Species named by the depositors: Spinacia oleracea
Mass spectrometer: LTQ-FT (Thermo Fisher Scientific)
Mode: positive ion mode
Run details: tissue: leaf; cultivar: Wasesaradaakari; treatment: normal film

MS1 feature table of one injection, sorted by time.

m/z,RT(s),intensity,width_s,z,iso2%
609.282,16,8.6e5,9,1,5
810.415,16,5.6e5,9,2,-
1101.702,16,1.2e5,12,1,22
810.418,249,2.1e5,13,2,-
609.281,272,8.6e5,11,1,5
810.416,272,7.4e5,11,2,-
1101.701,272,1.0e5,19,1,21
609.281,302,6.8e5,11,1,5
810.416,302,4.6e5,11,2,-
1101.701,302,8.2e4,11,-,-
148.060,372,5.1e4,7,-,-
258.110,372,3.8e4,9,-,-
325.113,383,5.1e5,10,1,-
417.161,391,2.5e5,9,1,-
455.116,391,2.0e5,7,-,-
593.215,391,8.6e4,9,-,-
691.035,391,7.6e4,21,-,-
434.187,391,4.0e4,6,-,-
883.556,393,6.1e4,8,-,-
352.244,394,2.5e6,8,1,-
469.324,394,2.5e6,8,1,1
235.165,394,8.9e5,8,1,-
614.268,394,1.2e5,10,-,-
691.049,394,1.1e5,7,-,-
552.842,394,9.8e4,12,-,-
789.767,394,9.3e4,9,-,-
394.892,394,9.0e4,7,-,-
176.122,394,8.9e4,7,-,-
502.587,394,8.1e4,9,-,-
766.477,394,7.5e4,8,-,-
425.266,394,7.4e4,10,-,-
460.706,394,7.2e4,7,-,-
234.662,394,7.1e4,7,-,-
368.566,394,6.3e4,9,-,-
921.400,394,6.0e4,10,-,-
345.531,394,4.0e4,5,-,-
586.403,396,1.7e6,8,1,-
703.482,396,7.9e5,8,1,-
820.561,396,3.3e5,7,1,-
469.315,396,1.1e5,7,-,-
1105.657,396,7.6e4,10,-,-
921.385,396,7.0e4,12,-,-
789.750,396,5.7e4,14,-,-
624.359,396,5.5e4,7,-,-
394.886,396,5.3e4,12,-,-
394.883,396,5.2e4,12,-,-
425.259,396,4.4e4,18,-,-
368.561,396,3.6e4,12,-,-
425.272,396,3.4e4,10,-,-
507.280,397,1.2e5,10,-,-
502.578,397,4.8e4,12,-,-
460.698,397,4.8e4,12,-,-
368.558,397,3.9e4,14,-,-
273.121,397,3.5e4,9,-,-
614.256,399,6.7e4,21,-,-
685.240,399,6.3e4,6,-,-
552.832,399,5.7e4,12,-,-
235.166,401,1.6e5,7,-,-
810.415,405,6.3e4,14,2,-
353.085,405,3.3e4,7,-,-
427.096,407,1.1e5,8,-,-
293.063,408,9.0e4,8,-,-
233.150,408,3.8e4,8,-,-
370.171,410,4.9e5,6,1,-
231.134,410,2.7e5,8,-,-
635.180,410,8.8e4,6,-,-
691.057,410,6.6e4,10,-,-
509.208,410,6.6e4,6,-,-
255.108,410,6.0e4,10,-,-
789.772,410,5.3e4,8,-,-
1105.661,410,3.5e4,13,-,-
691.049,411,6.3e4,12,-,-
614.271,411,5.8e4,10,-,-
552.845,411,5.2e4,8,-,-
502.582,411,3.8e4,10,-,-
1382.044,411,3.4e4,12,-,-
425.266,411,3.3e4,8,-,-
458.187,413,7.0e5,7,1,1
800.303,413,1.9e5,7,1,-
723.196,413,1.2e5,13,1,-
1142.422,413,8.1e4,5,1,-
691.040,413,5.4e4,17,-,-
614.261,413,5.3e4,17,-,-
614.250,413,4.7e4,7,-,-
1065.314,413,4.2e4,7,-,-
921.371,413,4.2e4,29,-,-
394.881,413,3.3e4,5,-,-
381.080,418,1.7e5,25,1,7
649.220,418,1.3e5,11,1,5
325.113,420,5.4e5,13,1,2
360.150,420,8.9e4,24,1,-
487.166,420,6.5e4,13,1,-
1369.475,422,4.1e4,15,1,24
1027.358,424,6.9e4,16,-,-
702.268,426,6.2e4,17,1,-
667.231,428,1.2e5,9,1,6
505.177,428,6.2e4,18,1,-
685.241,429,3.9e5,11,1,6
343.124,429,2.2e5,17,1,-
847.294,429,9.2e4,9,1,8
